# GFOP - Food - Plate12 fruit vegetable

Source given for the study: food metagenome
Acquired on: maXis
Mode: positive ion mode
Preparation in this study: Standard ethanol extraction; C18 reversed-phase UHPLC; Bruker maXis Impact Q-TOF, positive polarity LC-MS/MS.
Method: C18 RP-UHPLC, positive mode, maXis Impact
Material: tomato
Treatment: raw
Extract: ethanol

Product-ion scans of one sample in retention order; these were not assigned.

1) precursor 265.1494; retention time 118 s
m/z	Relative intensity
178.058	90
177.055	1000
159.080	40
149.060	208
146.030	70
145.028	903
131.086	41
119.085	49
117.034	203

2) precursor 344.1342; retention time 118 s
m/z	Relative intensity
165.053	71
163.077	61
163.039	267
148.043	73
147.044	1000
145.027	80
135.043	66
123.048	49
119.052	105
105.035	76
86.098	56

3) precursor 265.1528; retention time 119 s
m/z	Relative intensity
178.058	89
177.054	1000
149.060	189
146.032	75
145.028	857
117.034	207

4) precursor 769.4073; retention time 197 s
m/z	Relative intensity
769.412	256
622.357	41
612.344	106
611.341	302
523.291	54
427.236	108
426.234	322
416.223	51
415.220	324
409.228	68
408.224	118
398.244	75
356.202	66
355.198	230
345.185	160
344.182	1000
337.184	48
327.203	95
269.166	67
268.165	391
256.129	136
247.131	90
197.127	318
169.133	293
169.099	63

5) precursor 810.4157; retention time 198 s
m/z	Relative intensity
810.419	157
722.367	102
711.862	73
711.362	146
710.862	284
710.356	429
626.813	116
626.316	184
617.807	76
617.308	108
568.313	67
533.263	85
527.258	147
526.249	455
498.252	66
455.215	168
415.216	67
397.209	126
369.211	110
355.200	154
326.166	89
286.175	260
280.168	81
268.168	83
227.104	79
201.124	138
197.129	114
189.119	66
188.112	185
187.108	1000
173.128	187
169.135	86
169.098	328
141.102	188
128.108	68
70.066	125

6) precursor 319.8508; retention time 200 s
m/z	Relative intensity
248.130	56
178.058	96
177.054	1000
145.028	330

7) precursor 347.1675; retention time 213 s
m/z	Relative intensity
347.168	1000
187.145	110
136.064	88
129.103	61
110.071	59
86.095	53

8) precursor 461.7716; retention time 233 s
m/z	Relative intensity
459.194	48
445.114	375
427.099	364
423.198	48
409.092	154
397.089	87
381.099	58
373.093	134
367.082	110
361.225	44
357.093	62
355.074	83
353.100	97
344.085	128
343.080	1000
341.067	53
338.083	44
328.057	91
327.082	46
314.075	173
313.070	202
266.160	68
215.139	86
191.120	42
163.036	73
153.126	48
146.054	54
136.070	45
120.082	52
120.047	57
114.044	43
110.071	164
86.095	107

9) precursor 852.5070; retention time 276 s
m/z	Relative intensity
852.509	1000

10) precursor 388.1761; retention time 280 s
m/z	Relative intensity
258.082	181
257.080	1000
228.074	44
227.071	331
226.062	44
183.078	54
163.037	58
155.084	75

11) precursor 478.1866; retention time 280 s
m/z	Relative intensity
376.128	48
375.116	97
256.070	248
255.065	1000
255.021	56
163.037	52

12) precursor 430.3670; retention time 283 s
m/z	Relative intensity
430.367	1000
413.366	64
412.356	172
273.217	50
255.214	68
161.135	51
159.119	39
147.120	36
107.083	40

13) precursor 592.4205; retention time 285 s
m/z	Relative intensity
592.421	1000
590.335	66
589.333	223
574.411	47
435.269	38
337.102	45
273.221	98
255.207	93

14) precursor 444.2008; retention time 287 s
m/z	Relative intensity
341.138	105
286.079	214
285.075	1000
221.079	123
183.026	114
166.023	67
165.018	657

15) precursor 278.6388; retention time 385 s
m/z	Relative intensity
245.108	59
240.101	309
228.976	54
221.085	53
217.987	97
216.978	324
198.966	191
190.963	175
184.073	1000
183.029	46
181.027	197
180.956	186
172.953	176
165.007	56
162.945	60
155.039	70
154.941	123
150.038	63
149.011	114
148.033	60
146.995	52
139.030	53
136.934	152
131.002	141
124.999	776
120.938	54
112.991	139
104.107	206
98.985	54
93.072	67
86.097	170

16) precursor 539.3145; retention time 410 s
m/z	Relative intensity
539.313	73
537.304	125
502.332	73
484.250	125
483.248	1000
337.272	151
184.073	45
146.983	200
104.107	315

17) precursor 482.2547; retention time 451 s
m/z	Relative intensity
339.277	43
338.275	228
337.274	1000
263.236	51
218.993	41
183.042	43
167.005	51
148.998	432
127.018	50
123.117	40
109.100	41
95.086	72

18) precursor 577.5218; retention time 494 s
m/z	Relative intensity
577.518	221
575.503	112
575.411	1000
506.366	61
135.123	53

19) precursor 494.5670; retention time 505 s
m/z	Relative intensity
494.569	1000
441.215	68

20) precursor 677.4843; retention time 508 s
m/z	Relative intensity
677.481	1000
578.523	77
577.516	238
576.507	100
333.282	65
313.273	50
289.249	32
239.241	38
184.071	85

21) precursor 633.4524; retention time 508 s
m/z	Relative intensity
633.455	1000
177.111	16

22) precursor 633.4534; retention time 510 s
m/z	Relative intensity
633.453	1000

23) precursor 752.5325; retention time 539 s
m/z	Relative intensity
752.522	374
749.495	46
630.544	60
629.541	101
627.517	48
626.514	215
625.516	544
611.409	54
608.555	69
607.547	51
604.537	183
603.533	276
580.533	70
579.534	192
577.523	155
469.267	115
468.255	47
265.253	93
184.073	345
150.003	58
148.998	1000

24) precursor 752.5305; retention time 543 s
m/z	Relative intensity
752.530	501
750.506	56
749.515	85
629.559	62
627.523	85
626.520	326
625.515	689
604.536	182
603.537	465
579.533	163
578.523	80
577.522	198
469.273	163
313.273	64
265.252	85
239.237	52
184.074	338
167.007	103
148.998	1000

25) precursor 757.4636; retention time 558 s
m/z	Relative intensity
614.450	101
613.445	230
278.181	42
277.180	220
249.185	56
185.077	45
184.074	1000
137.060	50

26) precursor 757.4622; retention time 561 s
m/z	Relative intensity
614.448	64
613.446	193
278.183	45
277.179	215
185.076	42
184.073	1000
137.059	49

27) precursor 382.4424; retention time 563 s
m/z	Relative intensity
382.440	1000
161.135	45

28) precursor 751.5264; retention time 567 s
m/z	Relative intensity
751.524	950
749.515	50
629.546	78
627.527	68
626.519	267
625.515	540
623.503	61
608.554	50
607.555	149
606.551	129
605.540	80
604.539	169
603.539	350
579.536	78
578.513	53
577.521	114
469.272	105
467.252	40
184.073	353
167.008	94
150.000	42
148.997	1000

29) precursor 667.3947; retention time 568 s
m/z	Relative intensity
667.392	787
559.392	110
543.390	104
542.390	379
541.387	1000
520.403	53
519.405	85
439.225	54
387.150	68
311.291	71
148.996	216

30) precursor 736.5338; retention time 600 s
m/z	Relative intensity
736.534	1000
601.519	8
599.499	8
590.445	15
589.454	12
575.494	10
566.531	16
565.517	27
551.510	11
277.178	19
185.076	8
184.073	49
175.133	14
149.134	8
148.996	8
137.058	8
108.088	13
99.083	7

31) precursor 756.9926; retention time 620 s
m/z	Relative intensity
756.992	467
755.457	102
754.536	58
753.532	114
631.556	86
630.551	321
629.551	781
628.530	41
627.520	75
605.542	54
577.520	107
576.507	86
575.504	259
367.322	49
337.276	54
313.276	44
293.284	46
263.235	60
185.076	44
184.073	1000
183.042	90
148.996	86
121.101	42
95.087	59

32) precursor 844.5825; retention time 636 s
m/z	Relative intensity
844.579	1000
773.504	26
737.503	36
679.471	29
621.417	24
604.536	69
603.536	92
601.516	34
597.491	37
447.278	34
389.247	38
186.080	24
184.073	224
124.088	27
118.087	46
116.069	26

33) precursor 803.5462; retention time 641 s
m/z	Relative intensity
801.618	83
800.615	104
800.492	78
682.474	52
681.468	154
629.552	56
603.536	135
185.076	66
184.074	1000
101.071	63

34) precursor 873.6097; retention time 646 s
m/z	Relative intensity
873.601	1000
871.576	113
795.540	24
737.510	19
737.465	23
679.464	29
629.549	42
621.414	31
603.533	46
597.488	56
594.274	56
593.276	90
592.263	33
576.514	28
575.504	53
533.256	28
505.332	33
447.288	25
389.249	23
389.206	19
339.295	19
186.122	22
157.101	25

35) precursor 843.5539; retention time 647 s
m/z	Relative intensity
843.556	1000
841.578	24
841.065	16
821.045	17
820.555	22
765.502	24
707.454	31
649.410	29
604.545	29
603.532	64
592.376	13
591.371	49
534.340	17
533.336	37
475.287	35
418.247	17
417.248	28
319.214	21
287.186	16
261.170	13
229.143	25
200.119	28
184.074	78
157.120	16
117.092	14

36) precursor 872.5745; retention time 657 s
m/z	Relative intensity
872.573	1000
870.587	22
870.098	24
823.545	25
765.487	35
708.462	14
707.440	28
650.413	12
649.418	27
629.549	17
603.536	14
597.491	13
593.277	58
592.371	18
592.268	25
591.368	46
576.508	16
575.501	23
534.328	15
533.326	31
533.256	21
475.293	34
417.234	16
399.228	15
319.211	16
313.282	16
203.125	18
200.120	30
184.067	13
177.121	13
157.118	19
117.093	14
99.079	16
87.046	44

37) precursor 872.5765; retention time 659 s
m/z	Relative intensity
872.573	1000
870.089	22
850.574	17
823.545	28
766.501	20
765.505	27
708.460	24
707.456	45
688.629	16
687.632	14
649.419	42
603.543	16
595.289	18
594.287	20
593.278	69
592.378	19
592.267	19
591.372	33
576.510	27
575.502	32
534.338	24
533.328	54
533.251	16
476.276	14
475.287	42
417.251	34
359.203	14
261.171	20
203.131	18
200.122	17
177.113	14
117.090	14
87.044	29

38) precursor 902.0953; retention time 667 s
m/z	Relative intensity
902.096	1000
900.122	31
899.636	25
899.121	27
882.582	13
881.579	19
824.536	13
823.543	34
766.492	19
765.508	14
708.460	17
707.452	18
650.424	17
649.415	31
602.520	19
591.366	42
533.330	36
475.288	31
417.249	30
359.200	26
341.188	12
229.142	13
200.123	31
99.080	26

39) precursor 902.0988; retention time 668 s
m/z	Relative intensity
902.098	1000
900.114	20
899.607	31
899.107	12
882.578	11
881.589	16
879.071	15
878.590	16
824.544	13
823.538	25
766.507	15
765.489	28
707.453	39
649.416	29
603.523	12
602.520	18
601.519	12
591.375	40
533.323	31
475.284	25
417.249	20
359.203	22
316.203	12
258.168	23
229.146	12
200.121	15
197.113	11
157.123	28
117.090	13
99.080	19
87.046	19

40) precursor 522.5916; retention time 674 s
m/z	Relative intensity
522.591	1000
520.584	71
298.311	60
270.312	37
270.278	40
